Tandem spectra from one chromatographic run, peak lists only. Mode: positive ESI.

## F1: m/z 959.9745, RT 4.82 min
776.685 100
763.659 97
651.776 88
957.990 85
593.243 79
175.987 63
899.621 59
197.948 54
728.635 51
537.815 44
941.571 34
665.358 33
948.016 13

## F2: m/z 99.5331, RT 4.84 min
79.018 100
97.029 89
88.024 33
87.997 19
96.979 15
91.028 10

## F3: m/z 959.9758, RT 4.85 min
959.969 100
783.216 14
380.388 12
807.154 11
957.982 11
583.758 11
790.295 11
784.688 10
445.965 10
484.757 9
827.636 9
885.596 9
924.969 8
504.744 8

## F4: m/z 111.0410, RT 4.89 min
88.024 100
97.029 37
100.032 32
79.016 28
91.029 18
96.008 12
109.038 10
102.037 9
82.025 8
105.015 6
91.049 2

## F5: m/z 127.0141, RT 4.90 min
84.958 100
89.962 91
116.935 82
120.979 81
102.985 72
107.971 32

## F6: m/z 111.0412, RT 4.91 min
88.025 100
97.028 59
92.953 45
91.026 41
109.035 40

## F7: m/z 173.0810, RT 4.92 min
173.078 100
144.963 27
156.975 16
142.984 14
115.971 13
133.967 13
130.045 12
155.987 12
148.975 10
156.956 10
154.984 7
163.959 6

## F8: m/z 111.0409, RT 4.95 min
88.024 100
100.035 74
97.031 63
79.019 49
99.013 43
101.123 13
88.071 10

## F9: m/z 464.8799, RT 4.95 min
428.851 100
464.874 48
446.882 41
314.853 35
290.899 25
369.376 23
374.821 23
430.851 20
311.874 20
350.885 20
392.833 18
297.343 17
312.872 17
316.861 17

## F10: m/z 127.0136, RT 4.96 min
118.011 100
107.973 87
120.979 85
127.010 72
115.999 72
98.999 58
111.970 8

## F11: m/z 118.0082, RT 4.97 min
74.976 100
100.025 90

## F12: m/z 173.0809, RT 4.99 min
173.079 100
142.982 19
133.977 13
115.970 12
159.980 10
137.057 7
138.963 5
143.951 5
127.041 3

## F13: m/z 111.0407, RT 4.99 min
88.023 100
97.030 66
79.017 58
109.039 30
111.042 29
99.019 28
91.027 20
99.893 3

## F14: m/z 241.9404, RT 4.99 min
230.931 100
232.941 97
193.948 56
204.913 56
191.992 50
194.940 47
182.196 45
124.993 45
231.947 45
166.924 39
203.912 37
177.895 30
120.028 27
240.230 25

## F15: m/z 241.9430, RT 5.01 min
230.930 100
232.933 71
222.936 55
193.941 49
212.952 49
221.923 49
167.924 47
195.903 46
205.917 46
166.931 42

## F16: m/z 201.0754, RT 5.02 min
201.073 100
164.929 10
183.959 10
193.949 10
141.086 8
182.978 7
166.956 7
164.965 7
141.963 6
173.142 4
180.046 3

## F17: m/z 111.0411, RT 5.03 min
88.024 100
100.033 53
109.043 33
74.976 32
97.990 12
81.974 7
91.034 6

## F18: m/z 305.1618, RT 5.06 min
305.158 100
269.917 20
222.922 14
258.902 13
200.944 11
257.888 11
234.853 11
185.902 10
260.923 9
278.953 8
285.273 8
288.927 7
270.913 7
268.919 6

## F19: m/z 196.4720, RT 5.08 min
176.978 100
178.958 22
151.097 20
187.968 18

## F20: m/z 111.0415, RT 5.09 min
88.026 100
99.016 33
74.976 21
79.017 21
91.031 19
99.038 17
97.034 15
100.029 4
97.931 3

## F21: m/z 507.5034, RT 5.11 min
507.506 100
454.946 50
308.345 50
498.490 49
306.830 49
452.785 37
409.867 35
431.823 34
419.374 34
445.487 33
453.946 32
369.798 32
372.995 31
247.935 30

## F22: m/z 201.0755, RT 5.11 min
201.075 100
191.940 42
182.994 35
157.925 30
162.929 23
171.069 22
184.974 15
194.992 8
190.970 8
121.155 3
177.787 3

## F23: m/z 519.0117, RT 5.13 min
507.501 100
498.501 41
249.916 19
329.878 19
383.818 18
377.889 17
499.070 15
255.979 15
383.943 15
430.869 15
484.794 15
434.181 14
341.939 14
481.797 14

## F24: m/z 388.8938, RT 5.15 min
388.896 100
368.880 49
359.870 42
370.895 41
314.851 41
350.866 35
352.872 35
364.033 32
284.870 30
379.892 28
327.875 27
369.882 26
350.828 26
271.922 25

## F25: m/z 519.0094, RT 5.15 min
507.499 100
236.910 18
283.904 16
507.988 16
362.922 16
350.400 16
296.835 16
464.326 15
499.001 15
402.784 15
451.481 14
312.976 14
448.786 14
480.469 14

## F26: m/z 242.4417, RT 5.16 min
139.059 100
239.932 96
177.897 94
194.911 90
218.948 85
221.923 72
227.075 54
222.920 40
200.941 37
185.894 24

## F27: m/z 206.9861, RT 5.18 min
188.974 100
176.120 56
152.951 43
160.034 34
121.027 28

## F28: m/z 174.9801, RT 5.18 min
174.983 100
157.960 17
145.950 15
149.060 15
156.965 13
138.962 7

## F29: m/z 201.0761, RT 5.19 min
201.073 100
191.944 16

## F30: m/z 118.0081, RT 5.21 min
96.514 100
100.023 71
115.503 66
111.246 33

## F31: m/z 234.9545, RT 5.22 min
100.994 100
229.959 93
175.108 80
158.928 66
219.038 54
198.925 46
217.816 29

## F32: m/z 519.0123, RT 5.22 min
507.501 100
498.492 61
468.513 29
510.166 29
391.255 24
452.142 23
490.143 23
508.008 22
499.372 21
318.870 20
363.031 20
231.003 20
492.812 20
429.376 19

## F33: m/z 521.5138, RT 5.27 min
507.503 100
498.497 45
507.994 16
320.979 14
349.864 13
438.848 12
488.495 12
476.348 11
431.908 11
519.005 10
379.317 10
507.653 10
408.282 10
451.514 10

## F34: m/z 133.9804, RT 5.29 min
133.981 100
115.971 36
114.964 32

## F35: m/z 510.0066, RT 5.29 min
507.495 100
421.197 33
310.866 26
453.948 25
487.128 22
471.459 21
485.788 21
303.826 21
499.489 21
418.803 21
498.489 20
444.329 19
186.923 19
507.222 18

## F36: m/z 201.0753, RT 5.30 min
201.075 100
182.982 12
183.984 10
176.981 9
182.950 7
131.008 6
184.072 5
176.964 4
102.092 3
194.977 2

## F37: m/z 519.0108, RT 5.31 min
507.499 100
498.505 64
476.806 25
395.485 24
302.905 21
510.129 21
498.987 20
272.889 18
467.830 17
194.909 16
452.825 16
480.843 15
480.305 15
316.047 15

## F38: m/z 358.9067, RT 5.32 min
262.915 100
271.927 52
304.868 36
308.904 36
270.921 35
314.378 33
235.902 31
263.906 31
193.949 29
281.927 29
174.976 28
259.313 28
76.972 27
169.073 26

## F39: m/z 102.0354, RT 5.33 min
84.961 100
79.021 27
97.034 24
88.024 24
84.985 6

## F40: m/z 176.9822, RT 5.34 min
167.041 100
158.969 90
149.057 43
159.969 26

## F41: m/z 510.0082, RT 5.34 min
507.501 100
507.998 58
329.883 50
507.613 45
498.495 44
455.781 39
433.827 38
500.518 38
460.784 37
456.824 35
453.958 35
473.896 33
307.872 31
437.830 31

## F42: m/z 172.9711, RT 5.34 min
124.975 100
115.977 81
97.990 80
172.969 69
142.984 52
138.969 49
162.007 46
149.943 45

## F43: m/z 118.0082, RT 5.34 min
115.505 100
85.987 30

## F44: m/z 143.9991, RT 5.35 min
133.981 100
143.999 84
124.978 61
83.019 60
125.986 60
133.963 59
138.995 58
106.968 56
102.968 54
115.967 48
84.920 40
96.996 13

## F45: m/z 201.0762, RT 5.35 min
201.074 100
182.980 14
173.934 13
154.117 11
124.035 11
172.083 8

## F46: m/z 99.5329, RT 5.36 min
88.023 100
97.031 77
79.018 52
87.990 23
96.992 15
82.015 11
79.099 8
88.056 7

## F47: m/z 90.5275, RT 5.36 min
88.023 100
79.019 73
90.524 14

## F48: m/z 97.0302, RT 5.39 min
79.033 100

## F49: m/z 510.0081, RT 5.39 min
507.504 100
498.488 65
464.874 55
321.964 51
434.804 40
386.473 40
308.901 36
452.782 36
245.940 35
506.812 33
329.932 33
453.962 33
422.850 33
356.221 32

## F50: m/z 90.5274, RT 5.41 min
88.025 100
79.021 43
78.941 31
81.011 6

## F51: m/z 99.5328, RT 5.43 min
88.026 100
79.018 76
97.028 59
97.005 28
87.997 21
97.058 6

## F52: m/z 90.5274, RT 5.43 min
88.022 100
79.016 26
79.098 26
80.723 11

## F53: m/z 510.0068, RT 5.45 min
507.500 100
508.005 77
498.986 42
340.856 39
348.989 38
498.498 37
478.820 32
395.436 32
426.836 32
499.161 32
363.341 31
292.819 31
244.903 31
451.504 29

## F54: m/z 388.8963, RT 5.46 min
370.880 100
316.852 47
368.883 43
330.882 42
274.896 41
355.198 39
332.872 38
368.393 36
314.852 35
346.387 35
256.888 32
292.894 31
376.376 29
283.896 29

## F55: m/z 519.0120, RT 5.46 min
507.497 100
498.491 97
507.995 48
516.504 43
411.379 43
440.812 37
485.395 35
489.488 35
368.759 33
469.493 32
457.497 29
514.461 28
428.347 27
481.848 27

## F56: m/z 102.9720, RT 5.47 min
88.024 100
97.029 94
84.959 73
102.971 55
81.016 28
97.006 26
88.097 15

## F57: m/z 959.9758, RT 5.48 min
959.966 100
786.864 7
859.919 7
335.898 6
878.576 4
677.982 4
778.979 4
769.416 4
903.099 4
820.204 3
614.798 3
729.171 3
848.062 3
784.903 3

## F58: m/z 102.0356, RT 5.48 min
84.963 100
88.022 30
79.016 25
97.026 15

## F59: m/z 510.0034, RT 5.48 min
507.493 100
508.001 32
498.495 24
473.833 17
282.850 15
494.932 15
412.417 14
404.487 13
498.995 12
464.988 12
411.506 11
404.362 11
496.144 11
433.835 9

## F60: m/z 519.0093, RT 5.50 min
507.492 100
443.839 26
451.508 21
366.886 20
442.824 19
498.511 19
260.289 18
211.962 18
499.010 17
463.807 17
480.126 17
404.987 16
346.837 15
483.832 14

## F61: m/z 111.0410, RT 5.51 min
100.036 100
97.033 100
88.027 41
99.014 41
74.976 31

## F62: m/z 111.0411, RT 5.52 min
88.023 100
79.019 88
97.030 60
87.001 20
96.007 14
100.030 13
82.023 13
92.948 10
106.035 9
90.989 6
75.000 5

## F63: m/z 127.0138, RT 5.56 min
89.961 100
84.956 94
99.002 65

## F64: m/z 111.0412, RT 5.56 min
88.024 100
111.040 37
79.019 24
90.919 6

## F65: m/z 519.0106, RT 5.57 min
507.496 100
498.488 95
516.512 39
263.921 28
341.133 26
455.322 23
510.012 21
458.909 20
456.809 20
331.964 19
504.129 19
511.935 17
95.011 17
428.130 17

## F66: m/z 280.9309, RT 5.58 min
269.921 100
263.921 52
211.956 39
194.908 37
240.934 36
244.908 33
184.937 33
268.927 33
260.911 32
278.900 29
204.919 28
202.951 26
262.924 26
251.909 25

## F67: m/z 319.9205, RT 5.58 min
241.941 100
164.930 28
306.896 27
205.914 27
301.135 26
242.944 25
302.891 22
263.880 21
232.937 20
232.916 18
236.905 16
290.899 15
231.932 15
309.908 14

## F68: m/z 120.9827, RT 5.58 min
84.962 100
102.972 57
120.981 42

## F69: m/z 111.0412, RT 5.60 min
88.023 100
97.029 41
91.026 41
79.022 26
74.929 23
97.011 20
99.012 19
100.092 16
100.029 14
100.078 5
100.109 4

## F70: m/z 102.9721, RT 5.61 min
84.958 100
102.970 33
97.027 32
85.289 8

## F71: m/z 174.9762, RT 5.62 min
172.966 100
156.975 64
156.961 61
77.874 11

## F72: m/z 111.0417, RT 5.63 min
99.013 100
79.018 78
88.025 75
100.041 39
82.021 31
97.028 19

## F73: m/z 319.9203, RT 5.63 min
232.935 100
241.937 36
281.903 34
299.906 31
196.909 27
223.926 27
269.922 27
233.934 25
232.883 24
214.924 23
292.016 23
250.016 22
281.882 22
230.931 22

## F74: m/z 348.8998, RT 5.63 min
300.008 100
262.925 73
225.912 73
337.400 73
308.916 72
250.880 67
277.857 67
320.882 63
307.895 51
272.885 47
299.890 47
330.161 46
259.171 44
276.895 43

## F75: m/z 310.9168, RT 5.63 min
292.902 100
274.903 51
299.904 46
280.924 40
302.905 37
271.923 36
215.943 34
164.929 32
233.897 31
265.886 30
202.952 29
259.909 27
298.909 27
251.905 26

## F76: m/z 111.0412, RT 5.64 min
88.024 100
97.028 46
79.018 27
109.038 11
91.029 9
100.032 7
92.117 3
108.931 3

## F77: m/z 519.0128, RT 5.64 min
498.490 100
507.511 68
404.822 42
509.997 40
498.801 39
350.867 38
409.115 35
459.840 34
497.812 34
509.497 33
379.840 31
429.878 30
490.810 29
426.847 28

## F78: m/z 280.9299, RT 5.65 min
269.914 100
270.921 94
184.941 85
193.943 68
224.908 59
196.911 57
166.926 54
234.908 53
205.921 46
262.037 43
90.979 42
169.083 33
226.894 32
263.155 29

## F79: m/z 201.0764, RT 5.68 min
201.075 100
182.977 25
164.961 13

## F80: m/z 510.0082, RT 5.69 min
507.493 100
474.819 48
498.602 45
498.508 45
454.782 41
95.012 35
464.875 35
308.897 34
368.974 32
463.806 31
470.824 28
481.542 28
321.937 27
246.919 25

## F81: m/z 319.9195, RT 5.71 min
232.934 100
223.937 81
290.897 73
269.913 60
278.927 59
187.905 50
224.929 49
136.012 44
300.885 42
271.922 36
233.925 35
267.142 33
245.874 33
308.913 31

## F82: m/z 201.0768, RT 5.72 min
201.074 100
156.979 21
192.953 21
194.989 18

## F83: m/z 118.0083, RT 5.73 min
101.018 100
82.016 84

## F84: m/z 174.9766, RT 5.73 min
174.974 100
162.977 19
115.007 13
130.057 9
156.957 8

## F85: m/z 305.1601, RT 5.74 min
305.160 100
265.183 9
259.176 8
273.909 7
240.896 6
272.119 6
299.927 3

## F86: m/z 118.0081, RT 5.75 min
118.085 100
118.023 33

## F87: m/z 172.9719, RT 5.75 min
124.977 100
133.979 55
154.961 52
115.971 50
149.957 41
98.005 38
130.036 17
134.009 9
152.103 9

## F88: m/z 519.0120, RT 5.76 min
507.503 100
507.998 51
498.491 48
435.842 33
319.873 31
353.362 23
519.004 22
462.830 22
402.165 22
489.023 21
370.866 20
516.499 18
430.502 18
502.807 18

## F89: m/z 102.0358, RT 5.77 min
88.024 100
84.959 41
100.034 17
97.031 11

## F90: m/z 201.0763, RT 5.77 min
201.075 100
154.127 15
172.073 11
183.056 8
169.942 4
145.959 1

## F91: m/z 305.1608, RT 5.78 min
305.156 100
234.894 12
261.874 10
263.165 10
203.926 10
280.939 9
200.112 5
204.979 4
226.912 3
303.186 1

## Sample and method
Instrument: maXis
Method: C18 reverse phase, ESI positive, maXis
Run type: blank
Dataset: Shiseido skin samples
MassIVE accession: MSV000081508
